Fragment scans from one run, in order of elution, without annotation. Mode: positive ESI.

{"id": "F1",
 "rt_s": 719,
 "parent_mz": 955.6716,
 "masses": [309.279,559.523,899.711,900.715,920.667,951.673,952.160,952.685,953.183,953.614,953.667,955.666],
 "heights": [16,8,17,16,7,27,52,28,21,8,11,100]}

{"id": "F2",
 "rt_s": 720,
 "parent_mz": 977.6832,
 "masses": [309.282,559.515,942.663,973.682,974.189,974.331,974.670,974.982,975.185,975.669,975.711,977.683],
 "heights": [10,5,7,13,25,4,14,5,8,6,5,100]}

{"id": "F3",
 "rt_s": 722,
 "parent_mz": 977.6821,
 "masses": [309.285,899.140,942.670,943.168,973.679,974.181,974.672,975.317,975.683,977.681],
 "heights": [10,4,4,9,9,19,15,4,11,100]}

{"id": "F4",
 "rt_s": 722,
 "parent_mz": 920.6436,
 "masses": [309.278,311.291,918.622,919.123,920.648],
 "heights": [11,5,7,4,100]}

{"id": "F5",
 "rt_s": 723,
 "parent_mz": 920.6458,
 "masses": [309.274,311.294,917.171,917.643,917.949,918.287,918.645,920.647],
 "heights": [7,3,3,4,3,6,3,100]}

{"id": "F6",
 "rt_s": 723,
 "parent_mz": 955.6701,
 "masses": [899.704,900.716,901.715,921.144,951.669,952.172,952.320,952.673,953.175,953.661,955.669],
 "heights": [17,13,4,8,27,24,5,11,11,9,100]}

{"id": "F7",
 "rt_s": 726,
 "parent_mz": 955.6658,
 "masses": [80.947,309.278,899.718,900.726,921.155,951.690,952.174,952.672,953.176,953.661,954.153,955.669],
 "heights": [4,5,12,14,6,15,21,17,9,6,5,100]}

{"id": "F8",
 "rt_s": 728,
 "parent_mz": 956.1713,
 "masses": [309.280,899.707,900.715,952.171,952.675,952.989,953.170,953.647,953.977,954.155,954.653,956.173],
 "heights": [9,13,7,12,9,3,11,4,4,4,10,100]}

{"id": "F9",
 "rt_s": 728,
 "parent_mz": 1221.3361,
 "masses": [309.278,310.282,1141.795,1142.299,1217.802,1218.359,1218.855,1219.334,1219.825,1221.340],
 "heights": [13,3,2,2,2,3,5,5,4,100]}

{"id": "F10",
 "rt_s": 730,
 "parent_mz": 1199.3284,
 "masses": [309.282,310.281,339.326,365.355,1195.331,1195.815,1196.333,1196.807,1196.865,1197.811,1199.325],
 "heights": [12,3,4,1,2,2,3,3,4,3,100]}

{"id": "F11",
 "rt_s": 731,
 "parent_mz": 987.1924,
 "masses": [309.279,312.297,920.653,983.183,983.671,983.995,984.179,984.322,984.661,985.177,985.681,987.192],
 "heights": [6,3,3,2,4,4,2,5,5,4,6,100]}

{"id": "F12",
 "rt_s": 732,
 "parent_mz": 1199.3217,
 "masses": [283.261,309.278,310.280,339.322,340.331,1195.838,1196.126,1196.344,1196.453,1196.777,1196.832,1197.349,1197.466,1197.813,1199.326],
 "heights": [1,10,4,3,2,3,2,3,2,2,3,2,1,2,100]}

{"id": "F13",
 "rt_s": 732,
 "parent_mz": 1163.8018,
 "masses": [283.271,309.277,311.297,339.327,1159.843,1160.806,1161.316,1161.783,1162.301,1163.799],
 "heights": [5,10,9,8,5,5,8,15,8,100]}

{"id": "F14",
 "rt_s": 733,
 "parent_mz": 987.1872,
 "masses": [309.277,311.289,920.643,942.683,955.674,983.173,983.679,984.001,984.195,984.339,984.665,984.994,985.175,985.686,987.188],
 "heights": [8,3,2,3,3,3,4,3,3,4,6,2,6,7,100]}

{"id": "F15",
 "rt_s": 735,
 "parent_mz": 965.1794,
 "masses": [309.280,311.295,899.145,899.718,900.716,901.727,934.150,962.308,962.665,963.157,963.671,965.177],
 "heights": [3,2,1,5,2,2,1,2,4,4,5,100]}

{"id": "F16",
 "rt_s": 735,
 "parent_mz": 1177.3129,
 "masses": [309.277,310.284,311.295,339.328,1173.109,1173.308,1173.799,1174.322,1174.814,1175.328,1175.801,1177.313],
 "heights": [10,4,4,5,2,2,3,3,3,2,6,100]}

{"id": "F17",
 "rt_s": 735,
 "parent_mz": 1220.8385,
 "masses": [309.278,310.293,339.326,1141.782,1142.294,1216.846,1217.344,1217.835,1218.342,1218.758,1218.833,1220.838],
 "heights": [17,4,5,4,4,3,3,6,4,3,4,100]}

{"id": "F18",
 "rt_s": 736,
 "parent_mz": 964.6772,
 "masses": [309.278,311.296,899.725,961.165,961.653,962.674,964.676],
 "heights": [9,3,4,2,2,4,100]}

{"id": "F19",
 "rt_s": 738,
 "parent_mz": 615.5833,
 "masses": [612.349,613.335,613.426,615.580],
 "heights": [3,8,61,100]}

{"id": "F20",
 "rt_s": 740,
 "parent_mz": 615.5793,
 "masses": [612.417,613.341,613.429,615.579],
 "heights": [4,4,28,100]}

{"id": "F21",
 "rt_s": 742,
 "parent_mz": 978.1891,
 "masses": [309.276,942.665,943.164,974.177,974.680,974.981,976.181,976.675,978.184],
 "heights": [8,6,4,6,9,5,8,14,100]}

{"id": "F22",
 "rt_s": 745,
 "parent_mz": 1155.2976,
 "masses": [309.279,339.326,1151.060,1151.293,1151.793,1152.300,1152.405,1152.781,1153.270,1153.322,1153.414,1153.787,1155.299],
 "heights": [13,4,2,5,9,5,3,7,3,2,2,4,100]}

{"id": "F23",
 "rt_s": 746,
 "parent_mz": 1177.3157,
 "masses": [309.277,310.269,339.327,1142.776,1173.821,1174.288,1174.789,1174.846,1174.945,1175.292,1177.310],
 "heights": [5,1,3,1,3,2,2,2,1,1,100]}

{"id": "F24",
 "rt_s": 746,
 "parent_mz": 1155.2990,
 "masses": [309.275,310.280,339.316,1120.257,1151.310,1151.755,1152.284,1152.322,1152.801,1153.088,1153.298,1153.404,1153.796,1155.295],
 "heights": [9,3,3,3,2,5,3,4,3,4,3,3,5,100]}

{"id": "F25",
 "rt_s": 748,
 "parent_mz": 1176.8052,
 "masses": [283.262,309.277,310.285,339.321,1172.793,1173.081,1173.306,1173.800,1174.105,1174.316,1174.809,1175.304,1176.811],
 "heights": [2,16,3,5,2,2,5,4,2,5,4,3,100]}

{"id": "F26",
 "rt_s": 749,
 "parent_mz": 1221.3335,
 "masses": [309.279,310.285,339.330,1142.796,1155.293,1189.825,1217.840,1218.369,1218.819,1219.346,1221.335],
 "heights": [9,3,3,2,3,2,4,3,3,4,100]}

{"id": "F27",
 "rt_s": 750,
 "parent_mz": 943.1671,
 "masses": [309.276,873.706,940.153,940.660,941.072,941.641,943.164],
 "heights": [3,3,3,6,2,6,100]}

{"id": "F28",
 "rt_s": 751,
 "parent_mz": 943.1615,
 "masses": [309.277,939.641,939.967,940.292,940.627,941.172,941.651,943.161],
 "heights": [6,4,3,4,3,3,5,100]}

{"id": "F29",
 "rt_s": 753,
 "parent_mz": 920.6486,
 "masses": [309.275,320.223,916.619,917.719,918.140,918.620,918.731,920.650],
 "heights": [4,4,3,12,3,4,7,100]}

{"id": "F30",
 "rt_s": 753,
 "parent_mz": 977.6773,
 "masses": [309.283,943.161,974.184,974.299,974.670,975.672,976.175,977.682],
 "heights": [12,12,16,8,26,16,9,100]}

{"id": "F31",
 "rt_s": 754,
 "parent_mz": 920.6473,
 "masses": [309.274,319.229,916.657,916.943,917.722,918.604,918.673,918.726,920.648],
 "heights": [3,3,3,3,18,3,5,14,100]}

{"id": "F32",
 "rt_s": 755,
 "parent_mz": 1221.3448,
 "masses": [309.275,339.325,1141.773,1142.286,1142.783,1143.304,1154.808,1155.295,1217.805,1218.324,1218.837,1219.325,1219.792,1221.339],
 "heights": [10,3,3,5,3,3,3,3,3,4,5,3,4,100]}

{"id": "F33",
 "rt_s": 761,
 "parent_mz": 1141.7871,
 "masses": [283.271,309.278,310.281,1137.760,1138.090,1138.757,1139.778,1140.275,1141.786],
 "heights": [4,11,3,5,6,8,11,14,100]}

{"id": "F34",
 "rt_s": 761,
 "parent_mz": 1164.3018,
 "masses": [283.263,309.279,310.282,311.288,1132.787,1160.777,1161.798,1162.298,1162.783,1164.302],
 "heights": [3,9,3,3,3,5,6,9,7,100]}

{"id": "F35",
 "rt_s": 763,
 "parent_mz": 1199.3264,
 "masses": [309.277,339.325,1120.289,1121.263,1133.264,1195.319,1195.818,1196.323,1196.783,1197.343,1197.808,1199.323],
 "heights": [9,3,2,2,2,3,4,2,2,2,3,100]}

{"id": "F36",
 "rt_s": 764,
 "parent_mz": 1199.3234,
 "masses": [309.280,310.287,339.326,1120.286,1132.774,1133.775,1195.838,1196.100,1196.823,1197.313,1197.821,1199.324],
 "heights": [10,1,2,1,2,2,2,2,2,2,2,100]}

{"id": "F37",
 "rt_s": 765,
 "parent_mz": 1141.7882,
 "masses": [309.283,311.296,1137.754,1138.314,1138.389,1138.754,1139.095,1139.272,1139.773,1140.285,1141.785],
 "heights": [13,7,6,4,5,7,4,9,8,12,100]}

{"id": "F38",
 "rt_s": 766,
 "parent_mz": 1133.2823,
 "masses": [309.280,311.298,1129.272,1129.785,1130.300,1130.764,1131.067,1131.195,1131.258,1131.388,1131.762,1133.282],
 "heights": [10,4,9,7,5,9,3,4,5,4,8,100]}

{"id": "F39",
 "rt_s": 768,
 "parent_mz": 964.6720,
 "masses": [309.275,961.165,961.640,962.651,964.673],
 "heights": [5,4,5,7,100]}

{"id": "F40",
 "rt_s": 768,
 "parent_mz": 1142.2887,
 "masses": [309.279,311.300,1138.755,1139.248,1139.405,1139.777,1140.260,1140.770,1142.286],
 "heights": [6,8,5,4,3,5,8,6,100]}

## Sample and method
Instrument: maXis
Sample: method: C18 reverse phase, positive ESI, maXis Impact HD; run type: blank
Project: GFOP - Food - Italy - Italy plate2
Repository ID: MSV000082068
